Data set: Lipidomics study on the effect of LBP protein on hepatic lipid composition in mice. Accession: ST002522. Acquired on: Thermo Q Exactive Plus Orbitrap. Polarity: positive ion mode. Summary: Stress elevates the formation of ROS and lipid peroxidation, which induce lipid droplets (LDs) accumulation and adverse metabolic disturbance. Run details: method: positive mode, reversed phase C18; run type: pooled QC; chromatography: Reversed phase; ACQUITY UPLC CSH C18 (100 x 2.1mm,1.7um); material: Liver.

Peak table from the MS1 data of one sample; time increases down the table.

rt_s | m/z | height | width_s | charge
394 | 800.519 | 9.9e5 | 8 | 1
394 | 607.412 | 8.5e5 | 7 | 1
399 | 888.573 | 1.6e6 | 8 | 1
399 | 701.477 | 9.4e5 | 7 | 1
401 | 776.230 | 1.9e6 | 7 | 1
402 | 836.542 | 1.0e6 | 9 | 1
403 | 726.529 | 1.0e7 | 7 | 1
403 | 653.441 | 7.6e6 | 7 | 1
403 | 697.478 | 3.8e6 | 7 | -
403 | 711.493 | 3.7e6 | 7 | 1
403 | 556.529 | 3.3e6 | 7 | 1
403 | 814.557 | 2.4e6 | 8 | 1
403 | 675.422 | 2.1e6 | 8 | 1
403 | 691.396 | 1.9e6 | 7 | 1
403 | 763.524 | 9.8e5 | 5 | -
405 | 632.480 | 1.7e6 | 5 | 1
407 | 778.537 | 7.4e6 | 9 | 1
407 | 800.519 | 1.0e6 | 9 | 1
409 | 802.593 | 1.3e6 | 8 | 1
409 | 803.538 | 1.0e6 | 9 | -
410 | 838.557 | 1.6e7 | 7 | 1
410 | 828.552 | 1.5e7 | 15 | 1
410 | 798.563 | 6.0e6 | 12 | 1
410 | 339.288 | 4.9e6 | 7 | 1
410 | 385.273 | 3.7e6 | 7 | 1
410 | 821.530 | 3.3e6 | 7 | -
410 | 866.588 | 2.4e6 | 12 | 1
410 | 843.512 | 2.1e6 | 8 | 1
410 | 850.534 | 1.7e6 | 15 | 1
410 | 447.346 | 1.4e6 | 21 | 1
410 | 694.562 | 1.0e6 | 12 | 1
410 | 655.490 | 9.5e5 | 15 | -
411 | 796.547 | 1.5e6 | 7 | 1
411 | 818.589 | 1.5e6 | 16 | 1
411 | 574.445 | 1.3e6 | 5 | 1
411 | 579.401 | 1.1e6 | 7 | 1
411 | 906.570 | 8.8e5 | 7 | 1
413 | 822.565 | 3.8e6 | 15 | 1
413 | 820.546 | 2.0e6 | 11 | -
413 | 897.597 | 8.9e5 | 7 | 1
415 | 608.464 | 5.2e6 | 9 | 1
415 | 864.572 | 2.3e6 | 11 | 1
415 | 826.593 | 2.2e6 | 7 | 1
415 | 842.588 | 2.1e6 | 7 | 1
415 | 762.526 | 1.6e6 | 10 | 1
415 | 573.486 | 1.2e6 | 11 | 1
415 | 848.579 | 1.1e6 | 22 | 1
415 | 1372.791 | 9.0e5 | 8 | 1
417 | 900.549 | 5.6e6 | 7 | 1
418 | 776.518 | 6.1e6 | 8 | 1
418 | 824.577 | 1.7e6 | 19 | 1
418 | 816.552 | 1.3e6 | 7 | 1
418 | 916.522 | 9.8e5 | 7 | 1
420 | 728.521 | 6.9e6 | 8 | 1
420 | 802.594 | 1.8e6 | 8 | 1
420 | 442.353 | 1.2e6 | 6 | 1
420 | 750.503 | 1.1e6 | 7 | 1
420 | 812.541 | 1.0e6 | 7 | 1
420 | 792.492 | 9.2e5 | 7 | -
421 | 429.372 | 1.9e6 | 7 | 1
421 | 716.521 | 9.3e5 | 8 | 1
425 | 556.529 | 1.4e7 | 8 | 1
425 | 840.573 | 2.6e6 | 13 | -
425 | 736.490 | 1.0e6 | 9 | 1
426 | 814.557 | 7.5e6 | 8 | 1
426 | 794.530 | 7.3e6 | 7 | 1
426 | 541.566 | 4.0e6 | 7 | 1
426 | 797.531 | 2.7e6 | 7 | 1
426 | 361.273 | 2.5e6 | 7 | 1
426 | 816.493 | 1.5e6 | 7 | 1
426 | 697.525 | 1.4e6 | 7 | -
426 | 810.503 | 1.2e6 | 6 | 1
428 | 675.543 | 1.2e7 | 8 | 1
428 | 800.517 | 1.0e7 | 7 | 1
428 | 786.505 | 4.2e6 | 9 | 1
428 | 590.480 | 2.1e6 | 7 | 1
429 | 816.574 | 3.1e6 | 5 | 1
429 | 793.496 | 2.4e6 | 7 | -
431 | 771.516 | 8.0e6 | 8 | -
431 | 900.557 | 5.4e6 | 6 | 1
431 | 822.562 | 4.8e6 | 9 | 1
431 | 623.503 | 3.0e6 | 8 | 1
431 | 600.463 | 1.5e6 | 13 | 1
431 | 883.531 | 1.5e6 | 8 | 1
431 | 1551.059 | 9.7e5 | 8 | 1
431 | 843.592 | 9.6e5 | 16 | 1
431 | 791.550 | 8.9e5 | 5 | -
432 | 818.507 | 2.1e6 | 6 | 1
432 | 462.145 | 1.9e6 | 11 | 1
432 | 1561.100 | 1.5e6 | 5 | 1
432 | 841.575 | 1.3e6 | 13 | -
432 | 445.119 | 8.8e5 | 10 | -
433 | 798.563 | 6.8e6 | 8 | 1
433 | 678.506 | 3.1e6 | 8 | 1
433 | 752.520 | 2.3e6 | 8 | 1
434 | 766.537 | 3.7e6 | 9 | 1
434 | 1584.097 | 1.7e6 | 8 | -
434 | 640.515 | 1.0e6 | 8 | 1
434 | 1634.112 | 9.4e5 | 6 | 1
436 | 876.549 | 9.7e6 | 8 | 1
436 | 201.135 | 3.3e6 | 8 | 2
436 | 748.547 | 2.2e6 | 8 | 1
436 | 213.639 | 2.0e6 | 8 | -
436 | 201.386 | 1.7e6 | 8 | -
436 | 1658.110 | 1.6e6 | 5 | 1
436 | 892.523 | 1.5e6 | 8 | 1
436 | 213.889 | 1.1e6 | 6 | -
436 | 213.645 | 9.5e5 | 8 | -
436 | 201.391 | 8.8e5 | 9 | -
437 | 339.288 | 9.1e6 | 8 | 1
437 | 337.273 | 7.8e6 | 8 | 1
437 | 773.529 | 7.3e6 | 6 | 1
437 | 842.508 | 2.7e6 | 12 | -
437 | 201.141 | 1.9e6 | 9 | 2
437 | 1608.097 | 1.8e6 | 6 | 1
437 | 818.589 | 1.2e6 | 8 | 1
437 | 1577.073 | 1.1e6 | 8 | 1
438 | 650.477 | 1.2e6 | 5 | -
438 | 776.577 | 1.2e6 | 7 | 1
439 | 762.504 | 5.1e6 | 8 | 1
439 | 850.594 | 3.6e6 | 8 | 1
439 | 723.540 | 2.7e6 | 8 | 1
441 | 880.583 | 8.3e6 | 6 | 1
441 | 557.455 | 4.0e6 | 6 | 1
441 | 698.534 | 1.5e6 | 6 | 1
441 | 730.500 | 1.1e6 | 8 | -
441 | 1317.051 | 8.5e5 | 5 | -
442 | 704.521 | 9.7e6 | 10 | 1
442 | 780.519 | 2.7e6 | 10 | -
442 | 858.570 | 2.5e6 | 8 | 1
442 | 705.554 | 1.7e6 | 7 | 1
442 | 843.511 | 1.3e6 | 13 | -
442 | 890.589 | 1.1e6 | 5 | 1
442 | 726.504 | 9.9e5 | 7 | 1
442 | 866.588 | 9.8e5 | 13 | 1
443 | 728.521 | 4.3e6 | 9 | 1
445 | 776.519 | 6.7e6 | 7 | 1
446 | 736.490 | 7.0e6 | 8 | 1
447 | 812.543 | 1.5e7 | 5 | 1
447 | 623.503 | 7.2e6 | 6 | 1
447 | 911.614 | 3.3e6 | 5 | 1
447 | 795.515 | 2.5e6 | 6 | 1
447 | 383.330 | 2.2e6 | 8 | -
447 | 712.489 | 1.4e6 | 6 | -
447 | 738.541 | 1.2e6 | 5 | -
449 | 889.630 | 1.1e7 | 5 | 1
449 | 768.551 | 7.1e6 | 7 | 1
449 | 1138.751 | 3.5e6 | 5 | 1
449 | 905.591 | 2.0e6 | 10 | -
449 | 698.498 | 2.0e6 | 8 | 1
449 | 759.570 | 1.8e6 | 4 | -
449 | 888.619 | 1.1e6 | 6 | -
449 | 313.273 | 1.0e6 | 19 | -
450 | 738.506 | 8.8e6 | 6 | 1
450 | 1689.089 | 4.0e6 | 5 | 1
450 | 881.512 | 2.4e6 | 8 | 1
450 | 1634.113 | 1.7e6 | 15 | 1
450 | 851.594 | 1.6e6 | 11 | 1
450 | 874.607 | 1.6e6 | 9 | 1
450 | 831.007 | 1.4e6 | 6 | -
451 | 207.639 | 1.2e7 | 7 | 2
451 | 853.556 | 9.7e6 | 17 | -
451 | 207.645 | 7.5e6 | 7 | 2
451 | 808.510 | 6.8e6 | 28 | 1
451 | 207.889 | 6.5e6 | 7 | -
451 | 207.896 | 4.1e6 | 7 | -
451 | 868.523 | 2.5e6 | 7 | 1
451 | 1252.871 | 1.8e6 | 5 | -
451 | 1568.059 | 1.1e6 | 9 | -
452 | 642.530 | 1.0e6 | 10 | -
452 | 576.461 | 8.6e5 | 21 | -
453 | 1610.112 | 6.8e6 | 6 | 1
453 | 1592.066 | 5.5e6 | 5 | 1
453 | 808.581 | 5.3e6 | 9 | 1
453 | 840.573 | 3.3e6 | 7 | 1
453 | 621.487 | 2.1e6 | 5 | -
453 | 842.588 | 1.6e6 | 12 | -
453 | 1642.081 | 1.4e6 | 5 | 1
453 | 830.714 | 1.3e6 | 7 | -
455 | 625.518 | 8.3e6 | 9 | 1
455 | 802.534 | 6.7e6 | 12 | 1
455 | 838.558 | 4.5e6 | 6 | 1
455 | 1542.050 | 2.8e6 | 4 | 1
455 | 301.232 | 1.9e6 | 11 | -
455 | 1524.004 | 1.8e6 | 5 | 1
455 | 784.486 | 1.6e6 | 5 | -
455 | 649.519 | 1.6e6 | 7 | -
455 | 816.571 | 1.2e6 | 5 | -
455 | 858.481 | 1.0e6 | 5 | -
456 | 742.537 | 7.5e6 | 7 | 1
456 | 885.545 | 4.5e6 | 9 | 1
456 | 1560.098 | 4.4e6 | 7 | 1
456 | 626.478 | 3.5e6 | 6 | 1
456 | 1584.098 | 2.4e6 | 7 | 1
456 | 1566.050 | 1.4e6 | 9 | 1
456 | 818.507 | 1.1e6 | 11 | 1
457 | 826.594 | 3.8e6 | 12 | 1
457 | 798.562 | 3.8e6 | 8 | 1
457 | 1510.081 | 2.9e6 | 8 | 1
457 | 201.135 | 2.6e6 | 7 | -
457 | 1460.063 | 2.1e6 | 5 | -
457 | 201.141 | 1.6e6 | 6 | -
457 | 201.386 | 1.4e6 | 6 | -
457 | 1492.035 | 1.0e6 | 5 | -
457 | 1616.074 | 9.8e5 | 8 | -
457 | 201.391 | 9.3e5 | 8 | -
458 | 575.502 | 1.2e7 | 7 | 1
458 | 752.519 | 1.1e7 | 9 | 1
458 | 826.534 | 5.3e6 | 9 | 1
458 | 1534.082 | 2.9e6 | 5 | 1
458 | 891.647 | 1.9e6 | 6 | 1
458 | 727.574 | 1.4e6 | 8 | -
458 | 668.545 | 9.7e5 | 12 | -
460 | 835.530 | 6.1e6 | 7 | 1
460 | 838.536 | 1.9e6 | 5 | -
460 | 301.227 | 1.4e6 | 10 | -
460 | 768.493 | 1.0e6 | 6 | -
460 | 822.561 | 9.6e5 | 7 | -
460 | 857.512 | 8.8e5 | 6 | -
462 | 814.533 | 6.5e6 | 6 | 1
462 | 800.578 | 4.1e6 | 7 | 1
462 | 1208.796 | 1.2e6 | 5 | -
463 | 880.583 | 6.9e6 | 6 | 1
463 | 834.601 | 3.1e6 | 5 | 1
463 | 650.535 | 1.7e6 | 5 | -
463 | 894.547 | 1.6e6 | 6 | -
465 | 601.518 | 3.8e6 | 9 | -
465 | 1548.094 | 3.3e6 | 6 | 1
465 | 794.509 | 1.7e6 | 5 | -
465 | 851.249 | 1.6e6 | 5 | -
465 | 850.249 | 1.5e6 | 5 | -
465 | 652.492 | 1.1e6 | 4 | -
466 | 1512.096 | 1.6e7 | 6 | 1
466 | 599.503 | 8.9e6 | 6 | 1
466 | 878.572 | 7.6e6 | 9 | 1
466 | 784.510 | 5.1e6 | 25 | 1
466 | 771.514 | 3.4e6 | 6 | 1
466 | 712.490 | 3.0e6 | 7 | 1
466 | 861.548 | 2.8e6 | 7 | 1
466 | 1487.086 | 1.6e6 | 5 | -
467 | 1210.810 | 2.0e6 | 9 | 1
467 | 552.461 | 1.8e6 | 11 | 1
468 | 828.549 | 8.0e6 | 15 | 1
468 | 1544.066 | 6.9e6 | 10 | 1
468 | 1576.034 | 4.8e6 | 6 | 1
468 | 721.583 | 4.4e6 | 8 | 1
468 | 1636.125 | 1.2e6 | 7 | 1
468 | 764.555 | 1.1e6 | 9 | -
470 | 1594.080 | 1.2e7 | 6 | 1
470 | 201.638 | 1.1e7 | 8 | 2
470 | 201.645 | 8.5e6 | 8 | -
470 | 201.889 | 5.9e6 | 8 | -
470 | 201.895 | 4.1e6 | 8 | -
470 | 647.503 | 2.9e6 | 8 | -
470 | 1574.114 | 1.2e6 | 10 | -
471 | 1536.097 | 1.2e7 | 7 | 1
471 | 1568.063 | 5.7e6 | 7 | 1
471 | 1560.096 | 5.0e6 | 6 | 1
471 | 814.559 | 4.6e6 | 7 | 1
471 | 692.522 | 1.6e6 | 5 | -
471 | 844.522 | 1.5e6 | 12 | -
472 | 802.534 | 5.1e6 | 10 | 1
473 | 301.224 | 4.0e6 | 16 | -
473 | 1494.048 | 3.4e6 | 7 | 1
473 | 1518.048 | 3.3e6 | 8 | 1
473 | 784.551 | 2.2e6 | 12 | -
473 | 597.488 | 1.2e6 | 5 | -
473 | 1526.017 | 1.2e6 | 5 | -
474 | 842.589 | 5.6e6 | 7 | 1
474 | 389.304 | 8.5e5 | 5 | -
476 | 774.563 | 1.5e6 | 6 | -
476 | 1543.051 | 1.2e6 | 5 | -
476 | 902.814 | 9.6e5 | 17 | -
477 | 726.530 | 1.5e7 | 5 | 1
477 | 747.516 | 1.5e7 | 6 | 1
477 | 681.472 | 5.8e6 | 5 | 1
477 | 621.488 | 1.3e6 | 5 | -
477 | 1503.063 | 1.3e6 | 6 | 1
477 | 1553.075 | 1.3e6 | 5 | 1
477 | 875.787 | 9.3e5 | 7 | -
478 | 718.537 | 5.6e6 | 8 | 1
478 | 688.491 | 4.6e6 | 6 | 1
478 | 814.574 | 4.4e6 | 4 | 1
478 | 584.560 | 2.1e6 | 7 | -
478 | 866.589 | 1.6e6 | 7 | -
479 | 1529.075 | 3.4e6 | 7 | 1
479 | 301.233 | 2.7e6 | 7 | -
480 | 1538.113 | 1.3e7 | 7 | 1
480 | 719.570 | 1.2e7 | 7 | 1
480 | 1588.127 | 7.8e6 | 7 | 1
480 | 783.639 | 4.8e6 | 7 | -
480 | 783.679 | 2.3e6 | 7 | -
480 | 1555.090 | 1.9e6 | 9 | 1
480 | 794.061 | 1.2e6 | 6 | -
480 | 391.280 | 8.8e5 | 11 | -
481 | 790.560 | 1.6e7 | 8 | 1
481 | 601.518 | 8.8e6 | 9 | 1
481 | 1550.112 | 7.6e6 | 6 | 1
481 | 1532.069 | 4.9e6 | 4 | 1
481 | 1570.080 | 3.5e6 | 6 | 1
481 | 734.577 | 3.0e6 | 4 | -
481 | 810.602 | 2.6e6 | 5 | -
481 | 782.969 | 2.0e6 | 10 | -
481 | 838.536 | 1.5e6 | 6 | -
481 | 844.583 | 1.3e6 | 7 | -
481 | 810.524 | 1.3e6 | 20 | -
483 | 773.531 | 3.1e6 | 9 | 1
484 | 602.477 | 1.3e7 | 7 | 1
484 | 890.573 | 6.6e6 | 8 | 1
484 | 613.518 | 3.6e6 | 7 | 1
484 | 824.579 | 1.5e6 | 6 | 1
485 | 652.493 | 1.1e7 | 6 | 1
485 | 1239.845 | 3.0e6 | 5 | -
485 | 1238.841 | 2.3e6 | 6 | -
485 | 820.523 | 2.3e6 | 11 | 1
485 | 873.546 | 2.2e6 | 7 | 1
485 | 1497.067 | 1.7e6 | 5 | -
486 | 678.509 | 8.7e6 | 6 | 1
486 | 826.595 | 3.6e6 | 11 | 1
486 | 753.523 | 1.7e6 | 10 | -
486 | 573.486 | 1.2e6 | 6 | -
486 | 698.533 | 9.3e5 | 5 | -
487 | 882.599 | 1.1e7 | 6 | 1
487 | 814.535 | 7.9e6 | 7 | 1
487 | 1548.090 | 2.0e6 | 7 | -
487 | 663.453 | 1.7e6 | 10 | -
487 | 854.566 | 1.4e6 | 7 | 1
488 | 816.588 | 7.8e6 | 6 | 1
488 | 339.288 | 7.1e6 | 7 | 1
488 | 792.576 | 6.6e6 | 5 | 1
488 | 740.558 | 4.3e6 | 6 | 1
488 | 775.546 | 3.9e6 | 6 | 1
488 | 623.503 | 2.4e6 | 6 | 1
488 | 1502.019 | 2.3e6 | 5 | 1
488 | 786.501 | 2.0e6 | 5 | -
488 | 1528.032 | 1.7e6 | 5 | 1
488 | 597.487 | 1.4e6 | 7 | -
488 | 823.602 | 1.2e6 | 8 | -
490 | 776.521 | 1.5e7 | 7 | 1
491 | 1520.066 | 5.5e6 | 7 | 1
491 | 1470.050 | 1.3e6 | 6 | -
491 | 674.535 | 1.3e6 | 4 | -
492 | 790.532 | 1.1e7 | 6 | 1
492 | 1538.113 | 8.0e6 | 6 | 1
492 | 578.476 | 5.3e6 | 5 | 1
492 | 1494.050 | 5.2e6 | 6 | 1
492 | 750.562 | 1.9e6 | 5 | -
492 | 1536.089 | 1.2e6 | 7 | -
492 | 800.583 | 8.8e5 | 7 | -
493 | 703.574 | 6.7e6 | 8 | 1
493 | 858.596 | 5.2e6 | 10 | 1
493 | 628.493 | 3.1e6 | 5 | -
493 | 820.582 | 1.9e6 | 5 | -
493 | 767.575 | 1.8e6 | 4 | -
495 | 1550.112 | 1.3e7 | 5 | 1
495 | 1588.126 | 6.3e6 | 6 | 1
495 | 835.582 | 4.5e6 | 11 | -
496 | 1570.079 | 3.7e6 | 7 | 1
497 | 811.582 | 4.3e6 | 8 | -
497 | 807.979 | 3.4e6 | 6 | -
497 | 202.392 | 1.8e6 | 7 | -
498 | 808.484 | 5.5e6 | 7 | -
498 | 403.277 | 3.7e6 | 7 | -
498 | 403.026 | 3.5e6 | 7 | 2
498 | 812.747 | 2.5e6 | 7 | -
499 | 301.231 | 5.0e6 | 3 | -
499 | 806.428 | 7.7e6 | 5 | -
499 | 1617.146 | 4.6e6 | 6 | -
499 | 806.962 | 4.1e6 | 5 | -
499 | 927.577 | 4.0e6 | 8 | -
499 | 807.480 | 1.6e7 | 7 | -
500 | 807.155 | 3.9e6 | 4 | -
500 | 403.293 | 2.2e6 | 6 | -
500 | 926.574 | 6.1e6 | 7 | -
501 | 1546.082 | 1.0e7 | 3 | 1
501 | 301.228 | 5.3e6 | 13 | -
501 | 807.005 | 4.1e6 | 5 | -
501 | 714.505 | 9.3e6 | 3 | 1
501 | 928.584 | 3.4e6 | 4 | -
502 | 772.526 | 4.6e6 | 5 | 1
503 | 1703.125 | 3.3e6 | 5 | -
503 | 1635.113 | 1.5e6 | 2 | -
503 | 1406.140 | 2.8e6 | 4 | -
504 | 208.650 | 1.5e6 | 9 | -
504 | 807.481 | 6.6e6 | 9 | -
504 | 703.502 | 3.3e6 | 5 | -
505 | 208.142 | 1.5e7 | 7 | 2
505 | 1535.148 | 9.9e6 | 4 | 1
505 | 208.393 | 7.3e6 | 7 | -
505 | 1576.127 | 4.4e6 | 8 | 1
505 | 409.782 | 1.5e6 | 3 | -
506 | 208.149 | 9.3e6 | 7 | -
506 | 1513.098 | 6.7e6 | 6 | -
506 | 208.399 | 5.0e6 | 7 | -
506 | 864.625 | 2.6e6 | 7 | -
506 | 952.588 | 2.3e6 | 7 | -
506 | 840.552 | 1.8e6 | 7 | -
506 | 578.476 | 1.7e6 | 8 | -
507 | 725.555 | 1.1e7 | 6 | 1
507 | 776.577 | 6.7e6 | 6 | 1
